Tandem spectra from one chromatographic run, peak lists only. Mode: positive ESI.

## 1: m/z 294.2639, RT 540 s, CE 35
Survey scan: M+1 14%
strong (>30%): 249.005
weak (<5%): 173.114 249.984

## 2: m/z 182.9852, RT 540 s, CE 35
strong (>30%): 141.974

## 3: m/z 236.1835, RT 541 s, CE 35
strong (>30%): 166.121
medium (5-30%): 151.094 190.163
weak (<5%): 179.031 180.196 194.990 218.125 221.011

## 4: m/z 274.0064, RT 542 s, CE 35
strong (>30%): 227.956 230.033 233.112 246.123 255.090 256.080
medium (5-30%): 148.970 188.994 198.970 200.028 201.187 202.072 210.099 212.127 213.050 214.966 231.265 232.086 237.132 251.113 252.031 253.207

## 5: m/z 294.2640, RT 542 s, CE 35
strong (>30%): 249.023
weak (<5%): 173.129 249.965

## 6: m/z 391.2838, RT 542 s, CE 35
strong (>30%): 149.046 279.012
medium (5-30%): 167.031 293.048 372.955
weak (<5%): 229.197 315.059 344.823

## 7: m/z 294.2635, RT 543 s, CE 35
strong (>30%): 249.118
weak (<5%): 173.025 249.945 275.967

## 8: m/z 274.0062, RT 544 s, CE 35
strong (>30%): 228.036 230.002 232.924 246.199 250.828 253.223 256.227 259.013
medium (5-30%): 148.156 150.087 172.136 186.123 190.208 194.069 206.014 231.036 231.977 238.255 245.167 247.014 264.107 265.046

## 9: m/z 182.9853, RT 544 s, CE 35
strong (>30%): 142.001

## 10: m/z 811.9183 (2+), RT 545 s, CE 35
strong (>30%): 680.633 736.988
medium (5-30%): 666.211 680.028 722.772 738.020 788.354 789.090 793.747 802.258 1066.561 1165.502 1222.564
weak (<5%): 308.152 667.037 681.600 723.442 728.486 794.540 1065.605 1164.495 1166.542

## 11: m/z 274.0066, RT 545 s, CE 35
strong (>30%): 256.166
medium (5-30%): 146.002 155.997 164.102 179.215 192.104 199.239 202.020 203.224 210.241 217.025 228.147 229.845 232.044 232.972 245.080 246.228 251.116 253.171 259.029 264.896
weak (<5%): 189.213

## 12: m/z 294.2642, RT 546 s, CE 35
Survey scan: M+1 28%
strong (>30%): 248.989
weak (<5%): 173.063 249.930 251.028 252.901 276.071

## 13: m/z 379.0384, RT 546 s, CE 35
strong (>30%): 310.038 310.964

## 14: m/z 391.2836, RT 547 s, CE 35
strong (>30%): 149.099
medium (5-30%): 166.985 229.180 279.008 293.087 315.036 373.116
weak (<5%): 300.965 344.935 345.825

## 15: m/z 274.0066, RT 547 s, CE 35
strong (>30%): 149.141 210.237 217.140 227.961 246.101 255.149 256.176
medium (5-30%): 148.194 163.183 185.177 191.157 201.177 202.065 212.050 213.208 214.214 231.293 233.097 238.968 245.188 253.110 258.768

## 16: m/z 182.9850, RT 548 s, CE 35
strong (>30%): 142.102

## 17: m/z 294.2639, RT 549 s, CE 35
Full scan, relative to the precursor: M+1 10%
strong (>30%): 249.010
weak (<5%): 249.965 251.009 252.993 276.063

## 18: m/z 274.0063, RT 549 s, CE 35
strong (>30%): 199.153 212.056 217.023 228.236 233.128 246.226 255.210 256.154 259.116
medium (5-30%): 134.981 163.164 186.002 187.013 189.186 203.074 218.134 229.925 232.170 245.110 257.187 257.874 259.945

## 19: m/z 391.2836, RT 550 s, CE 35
strong (>30%): 149.090 279.011
medium (5-30%): 167.067 260.162 293.076 315.006 345.022 373.050
weak (<5%): 229.071 260.824 301.007

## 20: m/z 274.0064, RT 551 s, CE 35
strong (>30%): 212.149 230.105 232.996 246.144 256.138
medium (5-30%): 135.095 177.210 189.181 201.084 202.035 203.242 210.071 217.141 218.262 227.867 231.256 232.207 238.196 244.081 247.767 251.169 259.106

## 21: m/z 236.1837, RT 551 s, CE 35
strong (>30%): 166.036
medium (5-30%): 151.116 221.066
weak (<5%): 180.163 189.911 195.181 218.023

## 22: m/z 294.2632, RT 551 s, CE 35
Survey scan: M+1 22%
strong (>30%): 249.030

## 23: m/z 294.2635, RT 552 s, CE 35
strong (>30%): 249.052
weak (<5%): 275.961

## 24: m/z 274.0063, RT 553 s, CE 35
strong (>30%): 189.127 217.213 227.894 230.113 233.027 233.958 246.093 255.288 256.073
medium (5-30%): 163.081 168.068 193.800 199.163 202.069 203.210 215.180 218.265 232.200 243.845 249.960 259.060 265.280

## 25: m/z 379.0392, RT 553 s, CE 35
strong (>30%): 309.995 310.960

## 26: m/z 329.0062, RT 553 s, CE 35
strong (>30%): 250.967 252.945 288.019
medium (5-30%): 175.053 176.955 241.117 269.091 271.017 272.946 283.108 284.897 286.056 293.134 299.065 305.696 310.299 311.038 319.746
weak (<5%): 99.059 259.178 297.035 301.129

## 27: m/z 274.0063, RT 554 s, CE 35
strong (>30%): 228.017 246.196 253.120 255.195 256.036 258.875
medium (5-30%): 158.898 161.106 175.219 176.058 198.162 201.203 202.018 204.248 207.213 210.093 212.098 226.110 230.001 232.929 236.274 238.135

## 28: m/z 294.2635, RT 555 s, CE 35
strong (>30%): 249.073
medium (5-30%): 248.037
weak (<5%): 204.008 251.059 253.084 275.921

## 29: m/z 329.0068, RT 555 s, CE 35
strong (>30%): 250.981 253.008 288.053 310.893
medium (5-30%): 98.882 175.057 176.979 187.150 223.100 239.073 269.047 271.224 283.285 285.094 286.000 287.016 293.058 297.068 299.188 300.968 305.759 317.995

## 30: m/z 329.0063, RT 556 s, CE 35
strong (>30%): 250.946 253.007 283.241 284.983 287.954 310.945
medium (5-30%): 99.133 174.990 177.066 187.175 286.127 293.044 297.058 305.759
weak (<5%): 233.796 255.101 265.214 267.065 268.955 301.128 303.210 310.247

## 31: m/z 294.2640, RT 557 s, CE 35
strong (>30%): 249.060
medium (5-30%): 248.117 275.947
weak (<5%): 202.006 203.041 204.085 251.015 252.892 266.094

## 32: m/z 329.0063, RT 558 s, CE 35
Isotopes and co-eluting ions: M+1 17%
strong (>30%): 253.006 288.011 310.839
medium (5-30%): 175.028 177.034 187.193 251.038 252.203 283.125 284.258 285.157 286.031 293.350 301.092 305.794
weak (<5%): 99.132 149.064 224.947 238.962 266.859 269.147 270.116

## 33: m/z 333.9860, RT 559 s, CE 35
strong (>30%): 261.998 287.315 288.020 292.991 305.868 315.187 316.310
medium (5-30%): 171.223 202.117 212.213 234.027 244.116 256.784 271.988 284.217 290.020 296.980 301.353 308.277 312.277 318.861 325.100

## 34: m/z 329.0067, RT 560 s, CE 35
strong (>30%): 251.061 252.992 287.872
medium (5-30%): 175.086 177.001 187.168 230.867 283.170 285.101 286.050 305.186 305.994 310.938
weak (<5%): 229.071 232.876 255.072 257.132 265.178 293.313

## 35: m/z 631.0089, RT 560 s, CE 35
strong (>30%): 439.007
medium (5-30%): 420.973 438.079

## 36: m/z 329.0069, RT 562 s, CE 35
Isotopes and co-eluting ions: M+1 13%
strong (>30%): 252.937 288.020
medium (5-30%): 175.103 177.092 187.163 250.957 283.237 286.158 305.779 310.239 311.118
weak (<5%): 99.135 217.180 225.061 267.087 282.171 293.174 320.739

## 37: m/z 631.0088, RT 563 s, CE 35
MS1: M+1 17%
strong (>30%): 439.037
medium (5-30%): 420.893 438.076
weak (<5%): 419.882

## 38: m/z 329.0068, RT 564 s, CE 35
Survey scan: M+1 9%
strong (>30%): 250.988 252.995 287.921
medium (5-30%): 174.955 177.033 187.118 283.111 285.097 286.197 305.754 311.008
weak (<5%): 147.891 233.116 234.041 235.100 256.907 267.125 268.982 301.146 314.074

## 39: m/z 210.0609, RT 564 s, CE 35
strong (>30%): 192.871
medium (5-30%): 175.063

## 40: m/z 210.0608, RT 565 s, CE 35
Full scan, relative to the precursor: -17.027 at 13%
strong (>30%): 192.912
medium (5-30%): 175.020

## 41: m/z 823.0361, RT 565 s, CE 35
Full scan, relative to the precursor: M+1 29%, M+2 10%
strong (>30%): 459.156 610.453 612.890 651.545

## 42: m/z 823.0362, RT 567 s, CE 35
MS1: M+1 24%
strong (>30%): 445.150 612.842 615.814 632.909 805.573

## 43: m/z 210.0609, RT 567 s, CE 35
strong (>30%): 192.916
medium (5-30%): 174.983

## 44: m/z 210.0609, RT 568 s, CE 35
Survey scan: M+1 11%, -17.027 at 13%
strong (>30%): 192.940
medium (5-30%): 175.030

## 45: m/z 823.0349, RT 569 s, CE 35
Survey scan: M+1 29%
strong (>30%): 446.019 572.976 716.433 739.309 749.555

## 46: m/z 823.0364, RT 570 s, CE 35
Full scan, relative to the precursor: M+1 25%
strong (>30%): 230.075 631.052 636.825 676.403 755.728
medium (5-30%): 705.852 742.843

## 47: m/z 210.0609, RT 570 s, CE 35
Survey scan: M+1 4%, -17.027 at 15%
strong (>30%): 192.980
medium (5-30%): 174.996

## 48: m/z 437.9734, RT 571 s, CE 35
strong (>30%): 393.901
medium (5-30%): 419.974

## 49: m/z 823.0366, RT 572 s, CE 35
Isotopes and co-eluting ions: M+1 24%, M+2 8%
strong (>30%): 397.322 440.965 443.895 550.512 716.273 771.521
medium (5-30%): 491.196 563.950 609.370 710.714

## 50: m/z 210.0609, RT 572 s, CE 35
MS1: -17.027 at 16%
strong (>30%): 192.929
medium (5-30%): 175.010

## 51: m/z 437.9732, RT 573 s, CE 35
strong (>30%): 393.974
medium (5-30%): 419.939

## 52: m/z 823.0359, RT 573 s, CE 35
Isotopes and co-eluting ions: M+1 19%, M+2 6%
strong (>30%): 335.364 609.023 650.654 804.075 808.371 813.555

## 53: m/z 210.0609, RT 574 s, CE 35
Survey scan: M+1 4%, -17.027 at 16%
strong (>30%): 192.848
medium (5-30%): 175.036

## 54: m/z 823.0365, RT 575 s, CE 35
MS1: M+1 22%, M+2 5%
strong (>30%): 751.347 768.214 800.873
medium (5-30%): 583.008 655.329

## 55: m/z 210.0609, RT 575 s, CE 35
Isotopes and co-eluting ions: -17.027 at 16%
strong (>30%): 192.884
medium (5-30%): 174.997

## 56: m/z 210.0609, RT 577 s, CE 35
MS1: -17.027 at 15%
strong (>30%): 192.907
medium (5-30%): 174.969

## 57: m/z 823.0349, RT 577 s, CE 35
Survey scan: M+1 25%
strong (>30%): 432.229 555.284 790.871 795.217 805.294
medium (5-30%): 538.007

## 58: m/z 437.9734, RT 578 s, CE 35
strong (>30%): 393.907
medium (5-30%): 419.899

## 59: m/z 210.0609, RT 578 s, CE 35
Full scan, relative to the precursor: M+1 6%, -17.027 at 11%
strong (>30%): 192.916
medium (5-30%): 175.062

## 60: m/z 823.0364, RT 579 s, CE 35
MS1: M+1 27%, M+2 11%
strong (>30%): 428.238 444.050 805.173
medium (5-30%): 551.008

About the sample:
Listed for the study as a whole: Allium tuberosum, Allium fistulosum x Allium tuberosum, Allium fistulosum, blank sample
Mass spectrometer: LTQ-FT (Thermo Fisher Scientific)
Sample: cultivar: Kinumidori; tissue: leaf; organism: Allium tuberosum
Project: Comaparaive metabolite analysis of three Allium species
